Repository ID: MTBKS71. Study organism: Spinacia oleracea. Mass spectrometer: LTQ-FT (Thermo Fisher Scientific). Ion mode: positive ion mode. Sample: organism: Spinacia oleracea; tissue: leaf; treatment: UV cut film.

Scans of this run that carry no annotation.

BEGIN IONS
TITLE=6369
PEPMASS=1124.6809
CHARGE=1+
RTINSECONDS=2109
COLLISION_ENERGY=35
1106.557 26
1105.575 12
1067.583 7
1066.526 100
1065.532 51
1038.538 6
995.623 8
994.547 4
END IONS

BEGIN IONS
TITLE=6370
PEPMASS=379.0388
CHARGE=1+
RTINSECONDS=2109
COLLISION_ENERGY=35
310.996 100
310.001 62
END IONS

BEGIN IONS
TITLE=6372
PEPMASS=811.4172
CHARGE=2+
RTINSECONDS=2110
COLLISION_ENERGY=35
1222.429 13
1221.400 11
1165.489 17
1164.471 16
1066.415 7
1065.370 7
788.517 13
737.399 24
736.539 100
722.622 20
680.954 18
680.051 76
666.958 7
666.050 27
END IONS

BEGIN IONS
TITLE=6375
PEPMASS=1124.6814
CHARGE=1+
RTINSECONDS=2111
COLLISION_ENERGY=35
1106.592 26
1105.760 5
1096.663 4
1067.589 5
1066.572 100
1065.690 32
1038.570 6
995.555 8
994.666 3
864.508 3
END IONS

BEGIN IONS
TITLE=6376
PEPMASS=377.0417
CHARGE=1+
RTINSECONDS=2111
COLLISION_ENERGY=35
308.986 100
307.997 38
END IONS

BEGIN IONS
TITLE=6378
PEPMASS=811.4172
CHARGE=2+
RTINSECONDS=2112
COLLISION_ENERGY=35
1222.493 9
1221.493 10
1165.441 16
1164.466 19
1066.398 8
788.355 9
787.747 8
737.453 18
736.581 100
723.012 12
680.928 12
680.053 71
666.519 18
665.783 14
END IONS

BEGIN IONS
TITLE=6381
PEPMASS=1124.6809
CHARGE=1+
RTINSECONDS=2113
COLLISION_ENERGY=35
1106.583 28
1105.547 22
1096.548 3
1067.559 6
1066.557 100
1065.523 89
1038.566 7
1037.536 5
995.533 9
994.476 7
864.459 4
863.510 4
END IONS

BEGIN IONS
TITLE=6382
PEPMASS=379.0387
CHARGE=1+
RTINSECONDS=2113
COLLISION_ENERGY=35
310.937 66
309.979 100
END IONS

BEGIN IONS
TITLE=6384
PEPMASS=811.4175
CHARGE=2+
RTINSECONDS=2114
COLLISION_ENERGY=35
1222.481 9
1221.456 9
1165.463 14
1164.406 19
1066.370 6
1065.389 10
793.065 8
788.052 17
737.448 17
736.545 100
722.674 16
680.873 9
680.038 73
666.046 22
END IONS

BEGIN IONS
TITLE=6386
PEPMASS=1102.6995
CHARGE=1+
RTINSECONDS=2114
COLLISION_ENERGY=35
1084.574 39
1044.426 27
1043.526 8
989.542 10
666.270 90
665.178 100
648.280 24
647.215 23
608.308 9
607.320 12
487.135 10
486.202 21
485.304 20
339.218 9
END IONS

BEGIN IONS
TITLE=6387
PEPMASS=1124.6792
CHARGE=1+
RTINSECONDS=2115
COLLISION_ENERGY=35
1106.583 26
1105.720 8
1096.549 4
1067.576 8
1066.569 100
1065.693 35
1038.555 7
995.558 9
994.564 4
864.499 4
END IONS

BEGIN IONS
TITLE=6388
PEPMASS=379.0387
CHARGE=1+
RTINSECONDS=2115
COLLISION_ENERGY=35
310.937 84
309.981 100
END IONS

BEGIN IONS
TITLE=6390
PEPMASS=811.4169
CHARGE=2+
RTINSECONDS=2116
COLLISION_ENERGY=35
1222.493 10
1221.501 10
1165.503 16
1164.540 20
1066.390 8
1065.367 6
793.292 6
788.104 16
737.408 26
736.586 100
722.663 23
680.942 17
680.060 66
666.064 21
END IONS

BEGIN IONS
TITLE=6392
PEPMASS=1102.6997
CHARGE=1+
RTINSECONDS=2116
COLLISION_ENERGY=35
1084.422 38
1083.414 9
1044.321 26
893.359 10
892.386 12
666.301 100
665.248 99
648.386 28
647.293 26
608.284 8
607.291 12
486.188 22
485.233 25
339.212 10
END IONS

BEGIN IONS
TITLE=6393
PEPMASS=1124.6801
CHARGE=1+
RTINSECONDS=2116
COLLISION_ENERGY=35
1106.558 28
1105.565 11
1096.626 3
1067.519 6
1066.513 100
1065.537 53
1038.541 6
995.531 9
994.474 5
864.472 4
863.441 3
END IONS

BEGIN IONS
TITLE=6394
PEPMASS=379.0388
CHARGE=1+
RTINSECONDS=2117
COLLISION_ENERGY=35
310.972 79
309.963 100
END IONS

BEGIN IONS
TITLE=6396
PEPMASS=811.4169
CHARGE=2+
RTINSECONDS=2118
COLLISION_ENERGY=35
1222.441 13
1221.427 9
1165.475 20
1164.469 21
1066.406 11
1065.329 8
788.169 16
737.409 30
736.608 100
722.999 16
680.997 18
680.088 75
666.562 20
665.916 14
END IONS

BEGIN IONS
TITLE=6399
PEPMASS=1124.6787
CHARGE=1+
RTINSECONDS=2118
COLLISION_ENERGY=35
1106.618 25
1105.718 15
1096.578 4
1067.658 8
1066.571 100
1065.630 54
1038.539 6
1037.584 3
995.513 8
994.552 5
864.387 3
END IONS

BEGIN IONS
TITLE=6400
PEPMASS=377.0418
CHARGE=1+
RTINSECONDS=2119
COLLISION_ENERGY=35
308.967 100
308.007 77
END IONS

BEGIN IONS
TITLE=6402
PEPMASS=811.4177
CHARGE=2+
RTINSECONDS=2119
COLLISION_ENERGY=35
1222.523 9
1221.461 10
1165.422 16
1164.425 19
1065.374 9
793.031 8
788.108 14
737.386 19
736.567 100
722.604 17
680.941 15
680.018 65
666.868 7
666.067 24
END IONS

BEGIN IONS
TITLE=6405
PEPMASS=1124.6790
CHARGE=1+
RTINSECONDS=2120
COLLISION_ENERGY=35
1106.578 27
1105.522 11
1096.651 3
1067.600 8
1066.559 100
1065.517 44
1038.581 6
995.619 7
994.690 5
864.476 4
END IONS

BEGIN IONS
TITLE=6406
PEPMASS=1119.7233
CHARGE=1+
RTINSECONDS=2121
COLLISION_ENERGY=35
1095.570 100
1091.863 49
910.555 31
875.699 9
810.505 25
801.225 34
703.497 8
579.840 28
553.173 73
END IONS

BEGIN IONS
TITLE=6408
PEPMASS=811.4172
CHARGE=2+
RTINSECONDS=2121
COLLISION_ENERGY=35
1222.538 12
1221.499 13
1165.469 23
1164.500 27
1065.414 14
793.520 13
788.081 20
737.023 100
736.250 86
728.053 12
722.606 28
680.482 70
679.730 52
666.075 34
END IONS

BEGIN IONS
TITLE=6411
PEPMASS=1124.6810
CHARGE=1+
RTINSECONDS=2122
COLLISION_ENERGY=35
1106.613 28
1105.672 7
1096.533 4
1067.493 8
1066.553 100
1065.671 38
1038.575 7
995.524 10
994.502 3
864.447 3
END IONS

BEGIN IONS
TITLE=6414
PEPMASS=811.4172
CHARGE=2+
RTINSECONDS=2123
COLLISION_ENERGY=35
1222.531 9
1221.543 11
1165.426 16
1164.428 20
1066.575 7
1065.407 10
793.127 9
788.089 17
737.479 20
736.576 100
722.661 19
680.495 46
679.806 36
666.196 25
END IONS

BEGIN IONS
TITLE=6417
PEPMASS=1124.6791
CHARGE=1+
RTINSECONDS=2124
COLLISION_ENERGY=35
1106.608 28
1105.710 6
1096.692 4
1067.537 6
1066.578 100
1065.703 30
1038.578 7
995.606 8
994.653 3
864.470 3
END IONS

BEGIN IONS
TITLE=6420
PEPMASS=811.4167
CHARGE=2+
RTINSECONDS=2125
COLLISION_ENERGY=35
1222.543 12
1221.469 16
1165.501 20
1164.512 26
1066.405 11
1065.423 12
788.055 23
737.607 17
736.852 79
736.215 71
722.579 24
680.849 19
679.989 100
666.053 34
END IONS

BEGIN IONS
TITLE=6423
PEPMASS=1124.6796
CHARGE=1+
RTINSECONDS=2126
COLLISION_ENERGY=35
1106.612 25
1105.738 12
1096.551 3
1067.547 5
1066.517 100
1065.508 43
1038.584 6
995.484 9
994.450 4
864.461 3
END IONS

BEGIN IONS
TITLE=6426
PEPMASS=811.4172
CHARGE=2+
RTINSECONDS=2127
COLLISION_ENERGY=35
1222.470 15
1221.490 18
1165.503 22
1164.462 32
1065.447 13
793.282 16
788.512 22
787.738 12
736.996 100
736.318 91
722.623 31
680.458 73
679.702 57
666.076 39
END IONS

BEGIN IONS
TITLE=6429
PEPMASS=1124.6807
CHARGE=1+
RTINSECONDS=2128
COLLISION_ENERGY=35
1106.544 27
1105.525 13
1096.584 3
1067.539 6
1066.544 100
1065.558 59
1038.601 7
995.527 9
994.505 6
864.480 4
END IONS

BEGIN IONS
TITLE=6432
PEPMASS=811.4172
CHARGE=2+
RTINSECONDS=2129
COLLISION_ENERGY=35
1222.470 7
1221.504 11
1165.481 14
1164.428 21
1065.387 9
787.967 16
737.370 17
736.508 100
723.018 13
722.280 9
680.862 10
680.011 69
666.660 13
665.828 14
END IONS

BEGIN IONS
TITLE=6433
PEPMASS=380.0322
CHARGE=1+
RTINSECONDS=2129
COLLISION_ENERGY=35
311.937 100
311.081 46
309.995 12
END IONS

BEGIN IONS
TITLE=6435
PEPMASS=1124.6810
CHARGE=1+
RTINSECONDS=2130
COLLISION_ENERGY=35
1106.599 25
1105.666 8
1096.597 3
1067.640 9
1066.573 100
1065.684 37
1038.614 4
995.508 8
994.485 3
END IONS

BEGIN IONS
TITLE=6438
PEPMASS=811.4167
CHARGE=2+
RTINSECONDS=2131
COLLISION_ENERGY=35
1222.450 8
1221.399 10
1165.446 17
1164.447 22
1065.407 9
793.060 7
788.508 13
737.367 22
736.550 100
723.130 10
722.451 11
680.835 10
680.014 75
666.064 25
END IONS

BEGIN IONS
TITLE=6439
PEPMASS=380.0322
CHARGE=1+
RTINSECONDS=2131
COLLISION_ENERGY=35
311.950 100
311.128 33
310.093 10
END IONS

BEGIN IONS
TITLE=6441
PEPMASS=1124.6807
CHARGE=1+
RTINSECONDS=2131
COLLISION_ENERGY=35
1106.547 25
1105.513 18
1067.637 5
1066.542 100
1065.495 74
1038.572 6
1037.536 4
995.530 8
994.491 7
864.417 3
863.396 3
END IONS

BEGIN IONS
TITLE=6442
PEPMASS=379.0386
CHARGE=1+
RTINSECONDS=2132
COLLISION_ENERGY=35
310.924 100
309.929 39
END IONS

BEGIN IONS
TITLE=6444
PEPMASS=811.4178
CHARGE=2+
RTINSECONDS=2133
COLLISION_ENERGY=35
1222.526 12
1221.550 10
1166.581 9
1165.465 23
1164.454 15
1065.381 9
793.048 9
788.187 20
737.391 39
736.674 100
722.729 23
680.517 100
679.750 24
666.596 23
END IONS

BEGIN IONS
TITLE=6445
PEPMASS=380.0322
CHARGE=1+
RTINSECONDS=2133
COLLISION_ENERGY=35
312.011 100
311.183 39
310.120 11
END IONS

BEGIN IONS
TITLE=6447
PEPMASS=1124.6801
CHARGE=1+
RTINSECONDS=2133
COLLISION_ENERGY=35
1106.561 29
1105.549 16
1096.549 3
1067.532 6
1066.546 100
1065.518 69
1038.608 6
1037.536 4
995.517 8
994.542 6
864.416 4
863.398 4
END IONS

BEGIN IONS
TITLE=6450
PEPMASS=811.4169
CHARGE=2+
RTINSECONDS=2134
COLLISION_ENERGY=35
1221.540 13
1165.452 21
1164.421 29
1066.447 12
1065.408 13
793.065 12
788.140 23
736.978 88
736.356 73
722.970 19
722.316 15
680.916 19
680.035 100
666.032 31
END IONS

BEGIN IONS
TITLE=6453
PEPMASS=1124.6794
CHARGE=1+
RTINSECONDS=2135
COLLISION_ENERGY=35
1106.571 27
1105.545 11
1096.570 4
1067.618 7
1066.564 100
1065.545 45
1038.606 6
995.531 8
994.561 5
864.498 3
863.588 3
END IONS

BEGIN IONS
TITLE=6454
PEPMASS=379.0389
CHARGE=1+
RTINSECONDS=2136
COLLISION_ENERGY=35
310.972 99
309.984 100
END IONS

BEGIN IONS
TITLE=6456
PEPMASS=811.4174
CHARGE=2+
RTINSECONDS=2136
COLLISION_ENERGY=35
1222.535 9
1221.480 7
1165.413 16
1164.441 19
1066.395 7
1065.356 9
788.465 12
737.447 20
736.540 100
722.684 18
680.886 15
680.043 66
666.464 16
665.713 10
END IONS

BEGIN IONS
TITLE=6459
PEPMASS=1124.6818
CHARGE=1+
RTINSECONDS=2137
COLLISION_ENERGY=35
1106.585 29
1105.549 8
1096.647 4
1067.531 9
1066.547 100
1065.642 51
1038.608 7
995.485 9
994.551 4
864.434 4
END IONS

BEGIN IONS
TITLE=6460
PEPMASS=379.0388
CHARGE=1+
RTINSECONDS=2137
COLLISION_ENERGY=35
310.960 100
309.991 96
END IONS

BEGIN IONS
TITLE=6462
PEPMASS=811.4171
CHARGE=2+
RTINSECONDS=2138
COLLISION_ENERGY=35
1222.539 7
1221.516 10
1165.440 15
1164.438 18
1065.404 9
793.089 8
788.533 11
787.796 8
737.424 15
736.545 100
722.595 18
680.942 9
680.034 70
666.054 22
END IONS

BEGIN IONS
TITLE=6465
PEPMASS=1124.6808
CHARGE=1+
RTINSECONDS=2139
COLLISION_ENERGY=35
1106.557 26
1105.574 17
1067.599 6
1066.546 100
1065.562 75
1038.591 7
1037.559 5
995.572 8
994.550 7
864.431 3
863.411 4
END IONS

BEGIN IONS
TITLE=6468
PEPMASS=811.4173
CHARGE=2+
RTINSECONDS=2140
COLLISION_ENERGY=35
1222.535 17
1221.471 18
1165.371 23
1164.472 33
1065.370 13
793.204 11
788.096 24
736.958 100
736.241 72
727.764 13
722.600 29
680.458 70
679.730 47
666.068 40
END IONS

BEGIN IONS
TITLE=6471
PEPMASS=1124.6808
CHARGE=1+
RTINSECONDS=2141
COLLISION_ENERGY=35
1106.564 25
1105.490 6
1067.623 8
1066.525 100
1065.483 32
1038.510 6
995.520 7
994.559 3
864.461 3
END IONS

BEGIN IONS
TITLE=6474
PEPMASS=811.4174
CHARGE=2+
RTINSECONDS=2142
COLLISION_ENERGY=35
1221.442 11
1165.492 14
1164.458 21
1065.391 11
793.472 10
788.072 16
737.417 17
736.562 100
723.020 13
722.372 10
681.002 13
680.054 66
666.543 12
665.777 11
END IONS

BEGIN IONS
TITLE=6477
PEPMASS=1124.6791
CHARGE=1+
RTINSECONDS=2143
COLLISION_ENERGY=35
1106.613 26
1105.596 13
1096.561 4
1067.638 6
1066.559 100
1065.565 59
1038.566 6
1037.594 4
995.578 8
994.564 6
864.419 3
863.409 3
END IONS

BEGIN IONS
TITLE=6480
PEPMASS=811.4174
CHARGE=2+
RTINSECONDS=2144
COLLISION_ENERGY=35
1221.455 10
1165.508 15
1164.464 19
1065.360 9
793.123 9
788.551 14
737.502 22
736.556 100
727.809 8
722.616 19
680.954 13
680.046 64
666.456 15
665.744 10
END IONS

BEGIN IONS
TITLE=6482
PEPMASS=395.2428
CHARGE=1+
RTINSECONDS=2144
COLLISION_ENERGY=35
377.240 22
359.289 28
341.158 23
329.242 100
311.272 58
285.212 29
251.294 30
241.272 20
233.201 57
231.156 41
217.233 17
213.170 36
159.102 18
145.127 19
END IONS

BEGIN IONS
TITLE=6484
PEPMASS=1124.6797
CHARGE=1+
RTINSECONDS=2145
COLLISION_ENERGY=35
1106.568 22
1105.635 11
1096.588 4
1067.602 6
1066.528 100
1065.487 40
1038.588 7
995.555 8
994.532 4
864.367 4
END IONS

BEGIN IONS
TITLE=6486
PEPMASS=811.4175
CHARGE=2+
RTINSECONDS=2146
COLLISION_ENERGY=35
1222.497 14
1221.485 16
1165.475 23
1164.418 26
1065.366 13
793.063 9
788.618 11
787.900 9
736.922 100
736.291 59
722.652 23
680.949 14
680.081 99
666.033 32
END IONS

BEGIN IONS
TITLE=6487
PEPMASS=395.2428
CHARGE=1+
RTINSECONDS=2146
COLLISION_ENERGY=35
377.238 30
359.262 26
341.303 20
329.274 100
311.249 55
285.193 25
251.245 30
249.192 17
233.173 50
231.242 36
227.244 15
215.212 55
213.241 31
199.203 16
END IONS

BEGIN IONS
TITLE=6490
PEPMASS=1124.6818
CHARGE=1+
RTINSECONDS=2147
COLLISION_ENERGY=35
1106.545 29
1105.619 7
1096.581 3
1067.608 9
1066.535 100
1065.655 31
1038.591 5
995.533 8
994.678 3
END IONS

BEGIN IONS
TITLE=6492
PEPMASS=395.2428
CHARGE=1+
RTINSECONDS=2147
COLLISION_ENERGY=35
377.309 22
359.194 28
341.328 17
329.223 100
311.225 42
285.190 26
251.146 28
249.215 17
241.258 15
233.278 42
231.206 36
227.195 16
217.177 15
213.227 33
END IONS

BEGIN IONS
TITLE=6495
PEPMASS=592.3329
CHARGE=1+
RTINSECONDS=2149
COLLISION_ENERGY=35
565.309 3
561.206 4
533.289 100
395.215 44
381.292 5
END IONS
